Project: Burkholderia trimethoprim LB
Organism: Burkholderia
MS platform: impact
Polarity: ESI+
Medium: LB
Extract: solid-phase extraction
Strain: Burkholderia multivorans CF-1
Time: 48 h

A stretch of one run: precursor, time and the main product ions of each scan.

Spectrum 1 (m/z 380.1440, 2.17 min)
<peaks>
(104.026 | 7)
(140.003 | 7)
(150.056 | 5)
(276.019 | 9)
(294.030 | 24)
(312.040 | 100)
(322.024 | 12)
(365.067 | 25)
(366.050 | 6)
(380.144 | 9)
</peaks>

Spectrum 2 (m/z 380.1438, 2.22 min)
<peaks>
(104.026 | 9)
(140.003 | 6)
(240.044 | 4)
(276.020 | 10)
(294.031 | 20)
(312.041 | 100)
(322.024 | 12)
(365.067 | 22)
(366.049 | 4)
(380.142 | 9)
</peaks>

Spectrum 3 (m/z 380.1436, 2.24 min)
<peaks>
(104.027 | 7)
(140.003 | 5)
(276.020 | 9)
(294.030 | 20)
(312.041 | 100)
(322.023 | 12)
(365.066 | 23)
(366.050 | 6)
(380.141 | 5)
</peaks>

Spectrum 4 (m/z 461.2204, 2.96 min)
<peaks>
(70.065 | 12)
(116.070 | 6)
(197.129 | 7)
(232.061 | 4)
(233.127 | 8)
(251.082 | 100)
(252.086 | 9)
(263.138 | 10)
(360.193 | 5)
(459.259 | 7)
</peaks>

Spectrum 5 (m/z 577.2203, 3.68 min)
<peaks>
(210.079 | 6)
(278.034 | 5)
(296.045 | 90)
(297.048 | 11)
(298.042 | 43)
(306.029 | 10)
(350.055 | 8)
(367.082 | 100)
(368.085 | 14)
(369.079 | 45)
</peaks>

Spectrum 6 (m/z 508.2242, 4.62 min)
<peaks>
(213.123 | 7)
(264.102 | 41)
(267.110 | 100)
</peaks>

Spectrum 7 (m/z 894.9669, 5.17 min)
<peaks>
(213.124 | 3)
(491.181 | 4)
(872.448 | 3)
(872.949 | 3)
(873.451 | 1)
(894.963 | 100)
</peaks>

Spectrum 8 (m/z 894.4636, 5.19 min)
<peaks>
(213.125 | 1)
(466.240 | 1)
(491.182 | 2)
(872.450 | 3)
(872.953 | 3)
(873.455 | 2)
(894.461 | 100)
</peaks>

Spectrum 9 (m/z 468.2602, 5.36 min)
<peaks>
(116.072 | 21)
(185.107 | 38)
(195.091 | 17)
(212.118 | 100)
(213.122 | 19)
(223.087 | 44)
(280.180 | 15)
(325.202 | 13)
(353.197 | 43)
(468.260 | 71)
</peaks>

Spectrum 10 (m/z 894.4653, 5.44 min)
<peaks>
(466.242 | 2)
(467.248 | 1)
(579.327 | 1)
(872.448 | 3)
(872.950 | 3)
(873.449 | 2)
(885.457 | 1)
(885.951 | 1)
(886.458 | 1)
(894.461 | 100)
</peaks>

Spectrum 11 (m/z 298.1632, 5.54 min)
<peaks>
(70.066 | 4)
(116.071 | 11)
(130.065 | 22)
(298.163 | 100)
</peaks>

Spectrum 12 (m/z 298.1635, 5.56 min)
<peaks>
(70.065 | 4)
(116.070 | 4)
(130.065 | 17)
(298.163 | 100)
</peaks>

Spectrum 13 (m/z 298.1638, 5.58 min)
<peaks>
(70.065 | 13)
(116.071 | 9)
(130.065 | 30)
(158.092 | 5)
(298.162 | 100)
</peaks>

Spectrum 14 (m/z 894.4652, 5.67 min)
<peaks>
(466.241 | 2)
(467.245 | 1)
(579.327 | 1)
(678.397 | 1)
(872.448 | 3)
(872.948 | 3)
(873.452 | 2)
(885.956 | 1)
(886.458 | 1)
(894.462 | 100)
</peaks>

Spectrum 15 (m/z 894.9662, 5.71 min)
<peaks>
(466.239 | 2)
(579.325 | 2)
(872.448 | 3)
(872.951 | 3)
(873.449 | 2)
(873.956 | 1)
(885.457 | 1)
(885.956 | 1)
(886.451 | 1)
(894.962 | 100)
</peaks>

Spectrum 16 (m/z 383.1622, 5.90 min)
<peaks>
(70.066 | 4)
(116.071 | 12)
(253.098 | 7)
(383.162 | 100)
</peaks>

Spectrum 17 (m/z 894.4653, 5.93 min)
<peaks>
(466.240 | 2)
(467.242 | 1)
(579.325 | 1)
(872.448 | 4)
(872.951 | 3)
(873.452 | 2)
(873.956 | 1)
(885.954 | 1)
(886.457 | 1)
(894.461 | 100)
</peaks>

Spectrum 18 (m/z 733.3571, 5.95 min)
<peaks>
(70.065 | 7)
(166.086 | 6)
(181.098 | 5)
(209.093 | 6)
(263.141 | 7)
(314.187 | 10)
(342.181 | 100)
(343.184 | 19)
(360.192 | 5)
(733.354 | 39)
</peaks>

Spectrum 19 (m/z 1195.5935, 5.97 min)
<peaks>
(894.460 | 99)
(894.963 | 100)
(895.464 | 53)
(895.962 | 20)
(896.469 | 5)
(1195.590 | 80)
</peaks>

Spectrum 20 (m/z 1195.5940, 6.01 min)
<peaks>
(894.462 | 95)
(894.963 | 100)
(895.465 | 56)
(895.964 | 23)
(896.468 | 6)
(1195.591 | 82)
</peaks>

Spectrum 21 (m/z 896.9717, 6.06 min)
<peaks>
(872.952 | 4)
(894.464 | 82)
(894.966 | 100)
(895.466 | 59)
</peaks>

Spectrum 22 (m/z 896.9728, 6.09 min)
<peaks>
(872.953 | 4)
(894.465 | 81)
(894.967 | 100)
(895.467 | 58)
</peaks>

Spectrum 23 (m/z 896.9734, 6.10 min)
<peaks>
(872.953 | 4)
(894.465 | 82)
(894.968 | 100)
(895.467 | 59)
</peaks>

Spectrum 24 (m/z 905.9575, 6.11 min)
<peaks>
(861.426 | 7)
(861.930 | 6)
(862.432 | 4)
(883.443 | 26)
(883.944 | 29)
(884.444 | 16)
(884.951 | 6)
(894.464 | 8)
(894.966 | 8)
(905.956 | 100)
</peaks>

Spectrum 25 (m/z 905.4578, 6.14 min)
<peaks>
(861.429 | 6)
(861.930 | 6)
(862.431 | 4)
(883.439 | 25)
(883.941 | 24)
(884.443 | 16)
(884.945 | 4)
(894.462 | 7)
(894.963 | 6)
(905.454 | 100)
</peaks>

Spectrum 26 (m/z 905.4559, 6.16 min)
<peaks>
(861.426 | 8)
(861.927 | 6)
(862.430 | 4)
(883.439 | 28)
(883.940 | 26)
(884.439 | 17)
(884.940 | 6)
(894.464 | 6)
(894.960 | 6)
(905.452 | 100)
</peaks>

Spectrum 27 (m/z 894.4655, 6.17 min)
<peaks>
(466.241 | 2)
(579.324 | 1)
(872.450 | 5)
(872.952 | 4)
(873.453 | 2)
(873.954 | 1)
(885.458 | 1)
(885.956 | 1)
(886.455 | 1)
(894.462 | 100)
</peaks>

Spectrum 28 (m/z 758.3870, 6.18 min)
<peaks>
(217.133 | 3)
(675.309 | 35)
(676.312 | 11)
(758.382 | 100)
</peaks>

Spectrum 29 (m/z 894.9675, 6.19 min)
<peaks>
(466.241 | 2)
(579.325 | 1)
(872.450 | 4)
(872.952 | 4)
(873.455 | 2)
(873.955 | 1)
(885.457 | 1)
(885.956 | 1)
(886.457 | 1)
(894.964 | 100)
</peaks>

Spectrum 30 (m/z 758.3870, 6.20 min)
<peaks>
(70.065 | 5)
(217.133 | 5)
(675.312 | 29)
(676.317 | 12)
(758.384 | 100)
</peaks>

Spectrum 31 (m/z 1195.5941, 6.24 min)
<peaks>
(894.461 | 99)
(894.963 | 100)
(895.463 | 54)
(895.966 | 19)
(896.467 | 6)
(1195.591 | 87)
</peaks>

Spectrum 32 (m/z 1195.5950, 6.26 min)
<peaks>
(894.461 | 98)
(894.962 | 100)
(895.463 | 54)
(895.965 | 18)
(896.467 | 7)
(1195.589 | 86)
</peaks>

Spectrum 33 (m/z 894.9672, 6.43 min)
<peaks>
(466.241 | 1)
(602.260 | 1)
(872.449 | 3)
(872.953 | 3)
(873.453 | 1)
(885.949 | 1)
(894.962 | 100)
</peaks>

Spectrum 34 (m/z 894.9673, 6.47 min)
<peaks>
(466.238 | 1)
(579.325 | 1)
(872.448 | 3)
(872.947 | 3)
(873.451 | 1)
(885.456 | 1)
(885.957 | 1)
(894.962 | 100)
</peaks>

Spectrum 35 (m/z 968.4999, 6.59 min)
<peaks>
(945.979 | 1)
(946.484 | 2)
(946.988 | 1)
(959.491 | 1)
(968.497 | 100)
</peaks>

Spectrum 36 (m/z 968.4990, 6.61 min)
<peaks>
(613.311 | 1)
(945.984 | 2)
(946.484 | 2)
(946.980 | 1)
(959.486 | 1)
(959.987 | 1)
(968.497 | 100)
</peaks>

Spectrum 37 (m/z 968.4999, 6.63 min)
<peaks>
(613.310 | 1)
(945.981 | 2)
(946.481 | 2)
(946.984 | 1)
(958.992 | 1)
(959.491 | 1)
(959.988 | 1)
(968.496 | 100)
</peaks>

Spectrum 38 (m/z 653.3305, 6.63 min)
<peaks>
(70.065 | 5)
(116.070 | 4)
(120.081 | 10)
(653.326 | 100)
</peaks>

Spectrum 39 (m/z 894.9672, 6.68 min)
<peaks>
(872.447 | 3)
(872.956 | 2)
(894.966 | 100)
</peaks>

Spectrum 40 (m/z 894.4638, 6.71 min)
<peaks>
(872.448 | 3)
(873.448 | 2)
(894.462 | 100)
</peaks>

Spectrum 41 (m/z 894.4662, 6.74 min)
<peaks>
(872.449 | 4)
(872.947 | 4)
(894.461 | 100)
</peaks>

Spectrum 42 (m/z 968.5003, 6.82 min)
<peaks>
(613.309 | 1)
(894.462 | 1)
(945.983 | 2)
(946.484 | 2)
(946.984 | 1)
(947.486 | 1)
(958.990 | 1)
(959.490 | 1)
(959.987 | 1)
(968.497 | 100)
</peaks>

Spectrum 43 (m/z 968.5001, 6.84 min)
<peaks>
(613.310 | 1)
(894.464 | 1)
(945.984 | 2)
(946.486 | 2)
(946.986 | 1)
(958.992 | 1)
(959.492 | 1)
(959.990 | 1)
(968.498 | 100)
</peaks>

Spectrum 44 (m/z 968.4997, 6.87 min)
<peaks>
(613.309 | 1)
(945.984 | 2)
(946.484 | 2)
(946.986 | 1)
(958.988 | 1)
(959.487 | 1)
(959.987 | 1)
(968.498 | 100)
</peaks>

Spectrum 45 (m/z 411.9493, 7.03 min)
<peaks>
(151.019 | 26)
(152.025 | 17)
(176.951 | 29)
(178.948 | 21)
(186.995 | 47)
(188.992 | 35)
(363.947 | 45)
(365.944 | 100)
(367.941 | 27)
(411.950 | 30)
</peaks>

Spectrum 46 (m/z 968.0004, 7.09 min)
<peaks>
(946.486 | 2)
(967.997 | 100)
</peaks>

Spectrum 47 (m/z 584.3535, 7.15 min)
<peaks>
(268.152 | 12)
(339.189 | 100)
(340.193 | 18)
</peaks>

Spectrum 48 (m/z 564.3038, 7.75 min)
<peaks>
(262.104 | 6)
(290.213 | 5)
(294.167 | 20)
(303.207 | 25)
(304.210 | 5)
(345.218 | 6)
(371.197 | 18)
(372.198 | 4)
(389.207 | 4)
(564.301 | 100)
</peaks>

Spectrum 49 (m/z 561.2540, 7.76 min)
<peaks>
(70.065 | 22)
(294.168 | 24)
(303.204 | 27)
(525.259 | 19)
(561.250 | 100)
</peaks>

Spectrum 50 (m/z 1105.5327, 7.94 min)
<peaks>
(1105.531 | 100)
</peaks>

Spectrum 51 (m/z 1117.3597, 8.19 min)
<peaks>
(570.173 | 100)
(571.176 | 26)
(572.172 | 14)
(1117.357 | 4)
</peaks>

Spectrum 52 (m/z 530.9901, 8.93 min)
<peaks>
(88.022 | 20)
(107.049 | 5)
(195.111 | 17)
(276.990 | 100)
(277.991 | 13)
(278.986 | 9)
</peaks>

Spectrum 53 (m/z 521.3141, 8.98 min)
<peaks>
(105.034 | 67)
(110.072 | 16)
(235.119 | 100)
(236.122 | 8)
(267.109 | 10)
(276.989 | 9)
(314.063 | 9)
(331.068 | 10)
(346.090 | 15)
(521.312 | 99)
</peaks>

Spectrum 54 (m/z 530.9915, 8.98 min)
<peaks>
(88.022 | 30)
(195.114 | 6)
(276.990 | 100)
(277.993 | 13)
(278.987 | 8)
</peaks>

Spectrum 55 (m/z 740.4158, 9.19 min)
<peaks>
(409.163 | 9)
(448.249 | 12)
(528.343 | 4)
(664.398 | 73)
(665.399 | 39)
(666.405 | 8)
(740.410 | 100)
</peaks>

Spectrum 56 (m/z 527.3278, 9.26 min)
<peaks>
(256.170 | 100)
(257.173 | 17)
(272.165 | 61)
(273.168 | 11)
</peaks>

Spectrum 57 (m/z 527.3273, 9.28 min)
<peaks>
(256.170 | 100)
(257.173 | 18)
(272.165 | 56)
(273.168 | 9)
</peaks>

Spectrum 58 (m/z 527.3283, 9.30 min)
<peaks>
(256.169 | 100)
(257.173 | 17)
(272.165 | 64)
(273.167 | 10)
</peaks>

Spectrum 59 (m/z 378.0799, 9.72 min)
<peaks>
(261.061 | 10)
(272.053 | 100)
(273.057 | 19)
(292.202 | 7)
(300.048 | 25)
(317.050 | 31)
(318.055 | 10)
(360.069 | 25)
(376.260 | 39)
(378.079 | 78)
</peaks>

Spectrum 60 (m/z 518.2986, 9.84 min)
<peaks>
(120.081 | 11)
(218.190 | 100)
(219.194 | 15)
(301.115 | 5)
(518.297 | 45)
</peaks>

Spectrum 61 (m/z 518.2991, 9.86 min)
<peaks>
(120.082 | 9)
(218.190 | 100)
(219.194 | 16)
(301.115 | 5)
(518.297 | 46)
</peaks>

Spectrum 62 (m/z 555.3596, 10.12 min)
<peaks>
(270.186 | 100)
(271.190 | 18)
(286.180 | 80)
(287.184 | 14)
</peaks>

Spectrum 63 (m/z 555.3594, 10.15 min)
<peaks>
(270.185 | 100)
(271.188 | 16)
(286.180 | 74)
(287.184 | 14)
</peaks>

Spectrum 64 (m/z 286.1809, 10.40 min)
<peaks>
(86.097 | 10)
(132.102 | 12)
(158.060 | 11)
(159.068 | 11)
(162.056 | 6)
(172.075 | 8)
(175.064 | 7)
(184.077 | 9)
(198.091 | 9)
(286.181 | 100)
</peaks>

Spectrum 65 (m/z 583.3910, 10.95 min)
<peaks>
(284.201 | 100)
(285.205 | 19)
(300.196 | 57)
(301.200 | 11)
</peaks>

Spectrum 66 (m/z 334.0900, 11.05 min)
<peaks>
(302.064 | 4)
(318.058 | 76)
(319.064 | 58)
(320.067 | 12)
(334.089 | 100)
</peaks>

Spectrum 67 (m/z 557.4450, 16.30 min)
<peaks>
(112.028 | 30)
(131.002 | 14)
(223.049 | 24)
(245.159 | 63)
(323.226 | 21)
(341.237 | 16)
(378.289 | 100)
(378.791 | 45)
(415.273 | 22)
(557.442 | 68)
</peaks>

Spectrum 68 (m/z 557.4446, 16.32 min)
<peaks>
(112.028 | 34)
(131.002 | 15)
(223.049 | 22)
(245.159 | 81)
(323.226 | 20)
(341.237 | 16)
(378.289 | 100)
(378.790 | 48)
(415.273 | 22)
(557.442 | 77)
</peaks>

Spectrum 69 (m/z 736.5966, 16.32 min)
<peaks>
(378.289 | 33)
(378.791 | 15)
(381.297 | 100)
(382.301 | 18)
(557.442 | 16)
(557.944 | 13)
(558.445 | 5)
</peaks>

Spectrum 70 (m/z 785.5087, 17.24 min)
<peaks>
(195.004 | 22)
(267.192 | 5)
(315.105 | 39)
(493.386 | 20)
(631.564 | 7)
(639.441 | 9)
(785.501 | 100)
</peaks>

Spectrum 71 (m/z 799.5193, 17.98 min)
<peaks>
(195.003 | 5)
(267.193 | 4)
(281.208 | 6)
(315.105 | 41)
(316.107 | 7)
(333.116 | 6)
(507.400 | 19)
(508.404 | 6)
(653.459 | 6)
(799.514 | 100)
</peaks>

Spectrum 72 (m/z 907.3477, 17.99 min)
<peaks>
(119.086 | 2)
(907.345 | 100)
</peaks>

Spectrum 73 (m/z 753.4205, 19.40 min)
<peaks>
(101.071 | 16)
(119.085 | 6)
(120.089 | 4)
(753.417 | 100)
</peaks>

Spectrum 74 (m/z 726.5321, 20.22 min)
<peaks>
(111.044 | 4)
(119.086 | 100)
(120.089 | 8)
(133.066 | 4)
(135.082 | 6)
(681.470 | 9)
(726.531 | 28)
</peaks>

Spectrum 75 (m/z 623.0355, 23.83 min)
<peaks>
(393.972 | 44)
(455.988 | 39)
(477.991 | 52)
(540.007 | 89)
(623.031 | 100)
</peaks>

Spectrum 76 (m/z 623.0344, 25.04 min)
<peaks>
(331.953 | 35)
(393.971 | 46)
(477.991 | 56)
(540.007 | 82)
(623.031 | 100)
</peaks>

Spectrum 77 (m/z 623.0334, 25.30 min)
<peaks>
(477.992 | 36)
(540.009 | 89)
(623.029 | 100)
</peaks>
